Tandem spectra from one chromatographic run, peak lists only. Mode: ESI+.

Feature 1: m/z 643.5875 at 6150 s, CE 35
mz,intensity
381.7152,15
385.2200,17
556.2355,29
570.2261,20
586.4936,45
598.4209,15
600.9152,17
608.6937,16
626.5582,100
627.5363,26

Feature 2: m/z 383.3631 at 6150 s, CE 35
mz,intensity
225.2468,14
251.0524,21
267.2161,17
295.2672,18
307.3638,13
309.2419,14
323.2717,23
325.0239,52
327.0908,61
365.2034,100

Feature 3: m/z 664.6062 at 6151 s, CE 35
mz,intensity
334.3563,5
646.6080,100

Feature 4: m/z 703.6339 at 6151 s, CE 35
mz,intensity
419.3279,19
615.6634,34
629.4479,30
641.6236,26
643.5678,88
645.5181,100
657.6829,27
659.5839,20
671.2232,26
685.5453,96

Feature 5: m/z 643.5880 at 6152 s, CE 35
mz,intensity
411.2720,13
511.2857,14
529.6370,14
555.4060,32
569.4465,14
581.6408,24
585.6321,52
597.5202,17
599.5734,41
625.4097,100

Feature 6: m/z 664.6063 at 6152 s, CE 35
mz,intensity
334.3879,6
646.6513,100

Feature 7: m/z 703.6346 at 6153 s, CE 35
mz,intensity
517.5831,12
573.2181,15
615.5464,33
629.4437,26
641.7008,24
643.4341,68
645.4389,44
659.4626,20
685.5779,100
686.4283,13

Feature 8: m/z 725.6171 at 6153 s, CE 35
mz,intensity
421.4216,21
463.3824,20
495.4271,20
593.3118,32
637.3957,24
651.3080,29
665.2675,56
667.4147,29
707.4373,100
708.3384,18

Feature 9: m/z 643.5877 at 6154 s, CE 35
mz,intensity
237.0614,10
303.2579,12
335.2504,22
527.3849,10
555.5498,37
581.4250,15
583.4732,23
585.5875,55
599.4491,39
625.5673,100

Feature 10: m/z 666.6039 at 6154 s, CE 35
mz,intensity
311.2951,39
477.2216,9
493.4999,11
535.3755,16
567.2284,11
607.4724,37
625.4172,51
642.6053,13
648.6390,70
649.7003,100

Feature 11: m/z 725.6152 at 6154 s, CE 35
mz,intensity
321.2874,33
393.2624,23
521.4418,29
567.1293,37
593.5809,21
595.3677,21
607.1694,25
637.4871,28
665.2974,49
707.4658,100

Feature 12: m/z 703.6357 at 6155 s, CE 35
mz,intensity
559.5435,15
573.3591,22
587.4156,13
603.4559,15
615.4234,29
629.5458,22
643.5734,69
645.5133,46
685.5053,100
686.4497,14

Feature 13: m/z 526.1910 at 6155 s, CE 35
mz,intensity
223.2575,19
282.1199,21
327.2803,30
393.2709,21
465.5317,34
477.4159,34
494.3476,30
507.6693,62
508.5062,100
509.3563,96

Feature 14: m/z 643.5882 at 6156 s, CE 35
mz,intensity
513.4505,14
527.3737,17
543.5804,14
555.3063,46
581.6043,17
583.4164,23
585.4656,90
597.4641,19
599.6496,27
625.5024,100

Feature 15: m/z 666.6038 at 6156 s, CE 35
mz,intensity
311.3148,50
312.1753,17
453.1797,15
593.2466,20
607.5472,31
609.3283,22
625.4388,81
642.7214,16
648.6362,89
649.5105,100

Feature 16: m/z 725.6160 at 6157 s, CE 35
mz,intensity
393.2748,52
535.3474,51
537.4186,57
551.4871,51
593.4369,45
651.2455,46
665.4983,94
681.5496,53
707.5487,100
708.4547,49

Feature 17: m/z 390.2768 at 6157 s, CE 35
mz,intensity
118.9700,17
137.0283,44
225.0433,9
316.1695,14
331.8137,17
340.9991,14
344.3004,17
362.3959,16
363.1825,12
372.3907,100

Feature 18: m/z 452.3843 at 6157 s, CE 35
mz,intensity
147.1170,13
265.0732,14
307.2190,12
351.2379,12
352.3523,11
365.2646,12
392.2668,25
423.0993,15
434.3796,100
435.3836,30

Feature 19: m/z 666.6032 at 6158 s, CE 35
mz,intensity
311.2413,61
312.3670,16
421.2106,12
579.2420,18
607.4040,30
609.4387,22
625.4264,64
642.9324,12
648.6523,64
649.5584,100

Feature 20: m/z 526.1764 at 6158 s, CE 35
mz,intensity
327.3174,29
449.4693,25
463.0562,25
466.4088,20
467.4448,31
468.3318,25
494.3504,62
507.3325,100
508.3847,70
509.2601,70

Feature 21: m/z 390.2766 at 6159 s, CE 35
mz,intensity
121.1343,31
137.9913,69
148.8204,40
153.1438,22
164.9385,29
184.1279,27
226.0023,34
280.1334,100
301.2241,20
344.2121,49

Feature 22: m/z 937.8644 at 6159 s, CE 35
mz,intensity
417.1247,100
431.2507,48
433.4985,15
435.0145,53
449.2022,25
685.4084,22
749.6007,17
877.3447,20
895.2475,12
919.7722,38

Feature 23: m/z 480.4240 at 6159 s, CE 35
mz,intensity
337.2677,19
380.3864,19
392.2620,41
420.3073,22
422.3476,34
423.4204,53
424.2466,50
444.4984,32
462.3652,100
463.3082,33

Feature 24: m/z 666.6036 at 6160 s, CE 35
mz,intensity
309.2731,3
311.2408,24
493.5265,3
606.3160,8
607.1982,3
608.6150,7
610.5210,3
647.7877,60
648.6517,100

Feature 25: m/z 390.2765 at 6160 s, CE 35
mz,intensity
120.0122,27
136.8844,36
265.0721,24
330.1162,31
332.3428,82
346.3184,34
348.3962,29
361.2216,28
362.4398,44
372.3664,100

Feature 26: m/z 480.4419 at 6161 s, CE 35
mz,intensity
376.3416,36
392.2498,23
419.2811,25
420.2767,33
421.3141,29
422.3161,52
424.0639,46
434.7046,26
462.3703,100
463.2914,68

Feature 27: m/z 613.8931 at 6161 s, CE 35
mz,intensity
483.3162,35
499.0948,29
525.2328,52
539.3529,55
553.0837,31
555.5424,30
567.1559,32
569.3885,50
595.4565,100
596.7138,34

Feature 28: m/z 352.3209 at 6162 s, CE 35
mz,intensity
317.2337,6
335.2725,100

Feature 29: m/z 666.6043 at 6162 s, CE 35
mz,intensity
508.2963,3
520.5474,6
554.4398,5
592.5616,6
605.9278,4
606.5563,6
608.2203,4
617.1473,3
647.6735,33
648.6196,100

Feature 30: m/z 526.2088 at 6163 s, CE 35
mz,intensity
380.2882,21
463.1472,21
477.2838,47
480.3530,23
490.0798,28
493.8714,42
494.7208,29
507.4166,100
508.3819,76
509.2437,48

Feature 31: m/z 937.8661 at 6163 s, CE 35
mz,intensity
289.1993,17
328.9864,38
417.2559,100
431.0220,92
434.9207,17
449.1095,24
577.1489,17
583.3636,24
685.9710,21
741.8144,22

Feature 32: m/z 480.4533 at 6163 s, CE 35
mz,intensity
336.3328,20
366.1641,19
392.2489,22
420.2300,33
421.4624,36
422.4564,20
424.2834,39
436.3548,23
462.2899,100
463.3612,48

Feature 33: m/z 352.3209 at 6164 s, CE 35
mz,intensity
317.3426,7
335.3123,100

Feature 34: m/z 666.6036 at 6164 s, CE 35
mz,intensity
311.3768,47
420.2272,5
422.3268,7
492.5193,8
550.4517,6
578.4606,7
606.5991,9
610.2480,12
647.7789,74
648.7255,100

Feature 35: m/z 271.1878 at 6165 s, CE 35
mz,intensity
113.0830,13
147.1153,21
158.0271,6
170.9372,9
193.1541,6
211.2061,10
235.0469,14
240.1803,6
243.2633,13
253.1057,100

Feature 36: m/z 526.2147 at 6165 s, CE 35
mz,intensity
393.2331,35
407.1867,28
437.5173,46
463.4929,27
465.5449,59
476.9035,42
489.3173,29
494.3671,62
507.4300,100
508.3843,73

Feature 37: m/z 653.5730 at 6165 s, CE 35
mz,intensity
186.9921,17
201.0208,21
333.3092,17
341.0569,18
373.3235,22
383.2209,100
401.3371,69
565.3098,23
593.5405,36
635.6146,75

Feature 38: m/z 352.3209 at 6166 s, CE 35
mz,intensity
317.2588,7
335.1987,100

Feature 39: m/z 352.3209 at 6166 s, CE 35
mz,intensity
209.0651,7
251.1169,3
265.2267,17
291.2704,3
295.2919,17
307.0480,4
318.3532,9
325.3640,4
335.2605,39
336.3611,100

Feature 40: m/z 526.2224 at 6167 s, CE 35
mz,intensity
464.3821,32
466.4692,31
470.1332,21
477.3972,27
479.5560,20
482.5240,19
494.3970,36
507.3470,75
508.4417,100
509.3417,86

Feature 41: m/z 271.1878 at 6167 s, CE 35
mz,intensity
143.1079,9
159.1474,6
167.0826,11
173.1552,31
183.0343,7
193.1678,6
194.0953,6
199.1334,6
253.1446,100
269.0883,9

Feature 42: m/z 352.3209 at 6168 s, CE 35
mz,intensity
181.1244,6
251.2587,10
265.1835,22
277.1557,5
293.1702,10
295.2451,20
318.3838,9
325.1837,7
335.2629,52
336.2212,100

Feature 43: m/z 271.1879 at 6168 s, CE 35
mz,intensity
114.9269,32
120.9049,22
131.1610,31
155.0193,25
189.1760,31
211.0145,38
213.1199,25
224.8972,26
253.1862,100
255.1171,32

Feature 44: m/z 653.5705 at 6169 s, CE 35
mz,intensity
333.2293,17
355.2159,17
373.2850,17
383.4005,90
389.2688,22
391.1237,17
401.2746,36
407.1570,29
593.2640,24
635.4265,100

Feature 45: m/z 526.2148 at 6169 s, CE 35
mz,intensity
338.3018,27
407.2615,26
449.3692,25
459.6510,29
465.6783,37
477.2612,27
494.2620,63
507.3733,72
508.3724,100
509.4075,28

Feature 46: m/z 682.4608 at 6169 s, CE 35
mz,intensity
438.3357,18
450.0315,23
479.2048,25
508.3256,25
566.1873,29
621.7612,26
624.6857,34
636.5540,19
663.9569,100
664.8336,36

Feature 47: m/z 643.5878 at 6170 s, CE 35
mz,intensity
297.1109,10
341.4109,11
486.3702,14
556.4246,12
584.4635,10
586.6367,51
598.7968,19
600.6332,22
626.4715,100
627.4848,25

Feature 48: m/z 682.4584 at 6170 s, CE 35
mz,intensity
436.5003,61
450.4013,32
468.3649,31
510.2501,23
577.5449,24
593.9694,23
607.8194,25
650.2221,33
663.7515,32
664.5352,100

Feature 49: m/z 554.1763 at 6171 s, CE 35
mz,intensity
379.2477,33
423.3257,21
465.3336,21
479.1704,37
491.3854,21
493.4341,71
495.4676,24
504.2791,24
535.2787,100
536.3425,44

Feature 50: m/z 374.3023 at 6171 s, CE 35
mz,intensity
121.9979,12
137.0225,15
161.8890,15
198.9400,14
328.7816,12
331.3131,46
355.7241,58
356.3973,100
357.3811,17
358.3918,30

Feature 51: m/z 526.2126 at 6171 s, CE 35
mz,intensity
255.0685,24
354.2202,20
452.3777,26
459.2795,42
466.4507,49
468.2361,21
494.5124,28
507.3737,100
508.3264,82
509.2300,73

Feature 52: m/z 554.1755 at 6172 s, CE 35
mz,intensity
321.2296,43
381.2430,33
423.2386,28
451.2094,39
465.4323,28
479.3265,45
493.4209,69
495.1540,49
535.3082,100
536.2792,46

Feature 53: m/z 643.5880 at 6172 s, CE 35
mz,intensity
341.3728,15
500.2562,17
516.7410,16
538.4698,16
556.4280,16
583.3884,13
584.5146,20
586.6819,61
600.5383,35
626.5089,100

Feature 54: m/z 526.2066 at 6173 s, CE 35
mz,intensity
411.3314,29
445.2082,29
465.7360,43
467.1369,40
468.3976,47
493.4330,27
494.3325,66
507.4915,68
508.3144,100
509.3234,42

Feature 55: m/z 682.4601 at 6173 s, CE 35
mz,intensity
338.2260,33
376.1610,27
391.2698,30
436.3511,27
534.3257,37
576.3649,35
594.1458,42
608.5303,37
621.6397,27
664.4576,100

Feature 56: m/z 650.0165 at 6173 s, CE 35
mz,intensity
425.2927,12
537.3821,16
561.5682,26
575.4135,20
587.5933,19
589.4453,43
591.4586,39
593.1790,88
631.4481,100
632.5811,29

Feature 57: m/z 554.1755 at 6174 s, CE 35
mz,intensity
339.2028,24
365.1527,41
379.0569,23
381.4185,36
423.3074,26
465.4044,34
493.4989,74
495.4495,35
535.3675,100
536.4428,31

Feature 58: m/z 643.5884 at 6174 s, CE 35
mz,intensity
406.3610,23
456.3036,17
512.1362,27
556.5070,35
582.5616,23
586.4631,62
598.6899,18
600.4414,20
626.6296,100
627.5602,59

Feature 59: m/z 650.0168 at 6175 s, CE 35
mz,intensity
481.2256,26
491.3956,16
537.3543,17
561.4706,23
587.4561,22
589.5157,60
591.5583,30
593.2397,100
631.3995,91
632.6148,17

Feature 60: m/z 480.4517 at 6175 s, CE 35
mz,intensity
362.3349,23
368.2123,28
393.3101,16
420.2025,79
422.3231,39
423.3114,34
424.2831,20
434.3738,26
462.3549,100
463.4294,33

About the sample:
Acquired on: LTQ-FT (Thermo Fisher Scientific)
This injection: blank or medium control
Title: LC-MS analysis of parsley
